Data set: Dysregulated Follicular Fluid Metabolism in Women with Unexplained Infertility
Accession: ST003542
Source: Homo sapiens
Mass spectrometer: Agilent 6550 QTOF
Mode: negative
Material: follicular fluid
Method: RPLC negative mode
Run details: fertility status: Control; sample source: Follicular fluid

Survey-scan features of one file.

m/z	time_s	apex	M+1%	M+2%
580.8002	615	1.8e3	-	-
995.0259	615	1.8e3	-	-
578.8025	619	3.0e3	-	-
606.4788	619	2.7e3	-	-
402.9950	619	2.1e3	-	-
987.0242	619	2.0e3	-	-
999.0261	619	2.0e3	-	-
969.0226	619	2.0e3	-	-
576.8062	623	3.0e3	-	-
297.2414	623	2.9e3	-	-
993.0189	623	2.0e3	-	-
424.9955	623	2.0e3	-	-
320.9914	623	1.8e3	-	-
625.4154	623	1.8e3	-	-
260.9956	623	1.6e3	-	-
627.4280	627	2.5e3	-	-
639.0089	627	2.1e3	-	-
272.9949	627	2.1e3	-	-
540.3304	627	1.8e3	-	-
342.9932	631	2.2e3	-	-
695.0026	631	2.1e3	-	-
625.5043	631	2.0e3	-	-
457.0033	631	1.9e3	-	-
638.9546	634	2.4e3	-	-
589.0006	634	2.2e3	-	-
506.3286	639	2.4e3	-	-
468.9966	639	2.0e3	-	-
881.0192	639	1.6e3	-	-
671.4944	644	2.6e3	-	-
308.9966	644	1.8e3	-	-
810.5340	647	2.2e3	-	-
755.5358	647	1.8e3	-	-
698.5073	652	3.1e3	-	-
788.5115	652	2.5e3	-	-
507.3431	652	2.1e3	-	-
493.3363	652	2.1e3	-	-
603.5217	655	2.4e3	-	-
230.9923	655	2.0e3	-	-
754.5336	660	1.6e3	-	-
839.0187	660	1.5e3	-	-
699.5092	664	2.3e3	-	-
718.6048	669	1.9e3	-	-
806.5597	673	3.2e3	-	-
780.5525	673	2.5e3	-	-
700.5987	673	2.4e3	-	-
883.5303	673	2.2e3	-	-
775.5694	673	2.1e3	-	-
878.5156	684	2.9e3	58	92
771.5676	684	2.5e3	-	-
902.5152	684	2.3e3	-	-
738.9478	688	3.2e3	-	-
904.5239	688	1.8e3	-	-
855.6509	688	1.8e3	-	-
872.5823	692	2.6e3	-	-
452.9950	692	2.5e3	-	-
318.9917	692	2.5e3	-	-
298.9937	692	2.4e3	-	-
312.9968	692	2.3e3	-	-
272.9961	692	2.1e3	-	-
210.9948	692	1.4e3	-	-
538.9948	695	2.5e3	-	-
386.9958	695	2.5e3	-	-
153.8674	695	1.6e3	-	-
688.9502	696	2.9e3	-	-
797.6513	696	2.7e3	-	-
857.6650	696	2.6e3	-	-
488.9896	696	2.6e3	-	-
328.9908	696	2.6e3	-	-
288.9956	696	1.8e3	-	-
348.9959	700	2.9e3	-	-
268.9903	700	2.3e3	-	-
942.8042	700	1.8e3	-	-
422.2271	700	1.6e3	-	-
510.8811	700	1.5e3	-	-
364.9935	701	2.8e3	-	-
426.9980	701	2.3e3	-	-
920.8121	701	2.2e3	-	-
279.0043	701	2.0e3	-	-
206.9878	701	1.9e3	-	-
314.9907	703	2.9e3	-	-
378.9923	703	2.8e3	-	-
310.9949	703	2.3e3	-	-
937.0213	703	1.5e3	-	-
988.9313	705	2.9e3	-	-
836.6437	707	2.7e3	-	-
609.0095	707	2.5e3	-	-
989.0235	707	1.5e3	-	-
879.5806	708	2.0e3	-	-
212.9974	708	2.0e3	-	-
191.0139	708	1.4e3	-	-
262.9962	711	2.8e3	-	-
270.9903	711	2.2e3	-	-
217.0121	711	2.0e3	-	-
272.9938	712	2.8e3	-	-
268.9937	712	2.8e3	-	-
424.9983	712	2.6e3	-	-
260.9936	712	2.6e3	-	-
837.6420	712	2.4e3	-	-
207.8349	712	2.2e3	-	-
229.0072	712	2.2e3	-	-
852.6599	712	2.0e3	-	-
939.0315	712	1.5e3	-	-
128.0340	712	1.2e3	-	-
336.9948	713	3.3e3	-	-
230.9871	713	3.3e3	-	-
290.9863	713	3.0e3	-	-
348.9990	713	3.0e3	-	-
231.0033	713	2.4e3	-	-
789.0170	713	2.2e3	-	-
205.8380	715	2.6e3	-	-
256.9842	715	2.4e3	-	-
257.0011	715	2.0e3	-	-
273.0142	715	1.8e3	-	-
206.9966	715	1.8e3	-	-
880.5873	715	1.1e3	-	-
290.9922	717	3.0e3	-	-
509.0040	717	2.6e3	-	-
985.0238	717	1.5e3	-	-
912.6522	717	1.3e3	-	-
230.9910	718	3.0e3	-	-
218.9883	718	2.9e3	-	-
326.9942	718	2.8e3	-	-
239.0104	718	1.4e3	-	-
966.5656	718	1.3e3	-	-
788.9988	719	2.1e3	-	-
238.9929	719	1.7e3	-	-
169.0095	719	1.2e3	-	-
909.6122	721	2.5e3	-	-
871.0192	721	1.9e3	-	-
963.5542	724	2.0e3	-	-
237.0878	729	1.7e3	-	-
240.9893	732	3.2e3	-	-
965.5625	732	2.5e3	-	-
967.5678	732	2.2e3	-	-
532.2986	732	1.8e3	-	-
910.6221	732	1.5e3	-	-
410.2200	732	1.5e3	-	-
221.8504	735	2.5e3	-	-
187.8708	735	2.0e3	-	-
554.2988	735	1.4e3	-	-
223.8475	738	2.6e3	-	-
596.4955	738	1.8e3	-	-
162.0184	738	1.7e3	-	-
228.8838	738	1.6e3	-	-
231.8776	741	1.9e3	-	-
559.4695	741	1.9e3	-	-
229.8807	743	3.0e3	-	-
578.8040	743	2.4e3	-	-
546.8392	743	2.4e3	-	-
381.2773	743	2.2e3	-	-
737.5328	743	1.7e3	-	-
506.8865	746	2.7e3	-	-
576.8066	746	2.5e3	-	-
510.8826	746	2.5e3	-	-
575.4681	746	2.1e3	-	-
666.0496	746	1.7e3	-	-
445.3296	746	1.5e3	-	-
557.4552	749	2.8e3	-	-
585.2604	749	1.9e3	-	-
558.3289	749	1.6e3	-	-
574.8095	752	1.8e3	-	-
580.8009	752	1.8e3	-	-
215.0302	752	1.6e3	-	-
817.5330	752	1.6e3	-	-
251.0909	754	2.0e3	-	-
238.9958	758	2.8e3	-	-
212.9990	758	2.4e3	-	-
191.0146	758	2.1e3	-	-
795.5388	758	1.8e3	-	-
197.0010	759	3.2e3	-	-
983.0257	759	2.2e3	-	-
823.6151	759	2.0e3	-	-
605.2354	759	1.9e3	-	-
165.0162	759	1.5e3	-	-
819.5454	762	1.7e3	-	-
379.0805	764	2.8e3	-	-
845.5650	764	1.5e3	-	-
223.0197	766	2.6e3	-	-
183.0042	771	2.0e3	-	-
173.0019	775	2.2e3	-	-
162.0187	780	1.6e3	-	-
208.8444	780	1.3e3	-	-
185.0023	783	1.9e3	-	-
895.0220	787	2.6e3	-	-
206.9882	789	2.8e3	-	-
995.0271	792	2.1e3	-	-
967.0296	793	2.3e3	-	-
381.2310	793	1.4e3	-	-
418.0720	798	1.6e3	-	-
641.2027	798	1.6e3	-	-
629.5564	801	2.1e3	-	-
251.0914	801	1.4e3	-	-
797.0211	805	3.3e3	-	-
841.0225	805	3.0e3	-	-
835.0226	805	2.9e3	-	-
927.0270	805	2.7e3	-	-
165.0158	805	1.7e3	-	-
369.1269	805	1.3e3	-	-
937.0278	810	2.6e3	-	-
397.2233	810	1.7e3	-	-
120.9901	810	1.4e3	-	-
881.0239	813	3.0e3	-	-
871.0245	813	3.0e3	-	-
899.0256	813	2.6e3	-	-
104.9953	815	1.7e3	-	-
207.0042	816	2.7e3	-	-
947.0273	816	2.6e3	-	-
821.5654	816	1.3e3	-	-
260.7827	820	2.9e3	-	-
381.2303	820	1.4e3	-	-
891.0245	823	2.9e3	-	-
957.0282	823	2.7e3	-	-
140.9174	825	1.5e3	-	-
438.6561	826	1.2e3	-	-
271.0001	827	3.1e3	-	-
989.0271	827	2.4e3	-	-
943.0272	832	2.8e3	-	-
923.0266	832	2.5e3	-	-
955.0282	839	2.5e3	-	-
809.0209	843	3.2e3	-	-
327.1814	843	1.3e3	-	-
905.0251	846	2.7e3	-	-
865.0234	847	3.0e3	-	-
237.0901	847	2.6e3	-	-
574.8080	847	1.4e3	-	-
147.0054	847	1.3e3	-	-
849.0215	848	3.0e3	-	-
271.0182	848	1.9e3	-	-
791.0207	850	3.2e3	-	-
935.0278	850	2.9e3	-	-
907.0256	850	2.8e3	-	-
807.0201	852	3.3e3	-	-
889.0230	852	2.8e3	-	-
931.0263	852	2.6e3	-	-
981.0293	852	2.4e3	-	-
963.0287	852	2.3e3	-	-
318.7426	852	1.8e3	-	-
580.8012	852	1.4e3	-	-
345.0870	852	1.2e3	-	-
795.0162	856	3.2e3	-	-
857.0232	856	3.1e3	-	-
951.0272	856	2.5e3	-	-
847.0230	857	3.2e3	-	-
234.9974	857	3.1e3	-	-
128.9956	857	3.1e3	-	-
785.0203	860	3.2e3	-	-
206.9983	860	2.7e3	-	-
949.0280	860	2.5e3	-	-
322.7382	860	2.3e3	-	-
581.2391	860	1.5e3	-	-
851.0214	861	3.3e3	-	-
821.0214	861	3.2e3	-	-
853.0227	861	3.2e3	-	-
875.0232	861	3.0e3	-	-
911.0250	861	2.8e3	-	-
321.2083	861	1.4e3	-	-
883.0237	863	3.2e3	-	-
909.0262	863	2.6e3	-	-
233.0014	867	3.3e3	-	-
805.0195	867	3.2e3	-	-
861.0236	867	3.1e3	-	-
867.0235	867	3.0e3	-	-
925.0261	867	2.7e3	-	-
917.0268	867	2.5e3	-	-
979.0298	867	2.5e3	-	-
367.1538	867	1.5e3	-	-
831.0198	869	2.8e3	-	-
893.0250	869	2.8e3	-	-
210.8411	869	2.1e3	-	-
267.1468	869	1.6e3	-	-
837.0194	870	3.0e3	-	-
903.0258	870	2.8e3	-	-
953.0282	870	2.5e3	-	-
183.0045	870	2.1e3	-	-
438.6551	870	1.5e3	-	-
150.8860	873	3.1e3	-	-
823.0211	873	2.9e3	-	-
933.0264	873	2.7e3	-	-
164.9965	875	2.9e3	-	-
144.9910	875	2.3e3	-	-
174.9985	875	2.3e3	-	-
165.0163	875	1.8e3	-	-
326.0227	875	1.6e3	-	-
418.0725	875	1.5e3	-	-
803.0201	879	3.2e3	-	-
206.9883	879	3.1e3	-	-
859.0234	879	2.9e3	-	-
238.9944	879	2.8e3	-	-
140.9173	879	1.8e3	-	-
480.3076	879	1.2e3	-	-
811.0208	881	3.2e3	-	-
863.0225	881	2.8e3	-	-
991.0299	881	2.3e3	-	-
120.9903	881	1.8e3	-	-
666.0330	881	1.2e3	-	-
921.0259	883	3.0e3	-	-
320.7409	883	2.8e3	-	-
999.0305	883	2.3e3	-	-
195.0038	883	2.2e3	-	-
132.9901	886	2.9e3	-	-
273.0137	886	2.7e3	-	-
145.0064	886	1.4e3	-	-
799.0204	891	3.1e3	-	-
191.0144	893	1.8e3	-	-
669.4575	893	1.4e3	-	-
397.1573	893	1.3e3	-	-
208.8439	894	1.7e3	-	-
574.8098	894	1.3e3	-	-
270.9997	901	3.3e3	-	-
977.0289	901	2.4e3	-	-
827.0214	904	3.1e3	-	-
885.0254	904	2.9e3	-	-
326.0214	904	1.4e3	-	-
929.0274	905	2.7e3	-	-
961.0285	905	2.5e3	-	-
997.0293	905	2.4e3	-	-
373.0805	905	2.3e3	-	-
326.7575	905	1.6e3	-	-
897.0259	908	2.8e3	-	-
239.0104	908	1.8e3	-	-
825.0209	912	3.2e3	-	-
919.0254	912	2.7e3	-	-
256.9909	916	3.3e3	-	-
947.0276	916	2.6e3	-	-
321.2084	916	1.3e3	-	-
169.0087	917	2.1e3	-	-
251.0910	917	1.3e3	-	-
945.0247	926	2.7e3	-	-
207.0044	926	2.6e3	-	-
987.0301	926	2.4e3	-	-
554.5728	926	1.3e3	-	-
145.0066	927	1.4e3	-	-
120.9902	927	1.3e3	-	-
266.7982	929	3.3e3	-	-
188.9975	929	2.4e3	-	-
801.0197	934	3.3e3	-	-
971.0288	934	2.5e3	-	-
272.7941	934	1.3e3	-	-
877.0239	937	2.7e3	-	-
156.8657	937	1.4e3	-	-
554.5720	947	1.5e3	-	-
983.0299	950	2.3e3	-	-
104.9951	958	1.7e3	-	-
318.7405	958	1.5e3	-	-
965.0277	961	2.6e3	-	-
845.0179	966	3.1e3	-	-
913.0261	966	2.7e3	-	-
574.8101	966	1.3e3	-	-
873.0234	968	2.8e3	-	-
140.9171	968	1.5e3	-	-
817.0213	971	3.1e3	-	-
887.0239	971	2.8e3	-	-
266.7964	975	3.1e3	-	-
975.0289	975	2.5e3	-	-
969.0280	975	2.4e3	-	-
973.0295	975	2.3e3	-	-
939.0244	977	2.9e3	-	-
133.8865	978	1.7e3	-	-
985.0306	981	2.4e3	-	-
612.5287	981	1.4e3	-	-
815.0211	985	3.3e3	-	-
915.0262	985	2.9e3	-	-
893.0201	985	2.4e3	-	-
326.0246	985	1.1e3	-	-
869.0222	987	3.3e3	-	-
843.0225	987	3.3e3	-	-
839.0210	987	3.2e3	-	-
819.0202	987	3.2e3	-	-
234.9975	987	3.2e3	-	-
901.0244	987	2.9e3	-	-
879.0251	987	2.7e3	-	-
941.0278	987	2.7e3	-	-
993.0308	987	2.4e3	-	-
959.0269	987	2.4e3	-	-
436.6565	987	1.3e3	-	-
323.1054	991	3.2e3	-	-
383.1412	991	3.1e3	-	-
176.9969	991	2.9e3	-	-
381.2306	991	2.5e3	-	-
184.9842	991	2.5e3	-	-
158.9871	991	2.3e3	-	-
321.2085	991	2.0e3	-	-
223.0183	991	1.9e3	-	-
168.9905	995	3.1e3	-	-
238.9929	995	2.8e3	-	-
138.9201	995	2.7e3	-	-
183.0049	995	2.6e3	-	-
112.9849	995	2.1e3	-	-
140.9168	995	2.0e3	-	-
240.7884	995	1.8e3	-	-
231.8772	1000	3.2e3	-	-
164.9259	1000	3.1e3	-	-
228.8839	1000	2.5e3	-	-
223.8469	1000	2.3e3	-	-
314.7239	1000	1.9e3	-	-
204.8239	1000	1.8e3	-	-
316.7209	1000	1.6e3	-	-
162.0183	1000	1.4e3	-	-
185.8738	1004	3.2e3	-	-
203.7978	1004	2.9e3	-	-
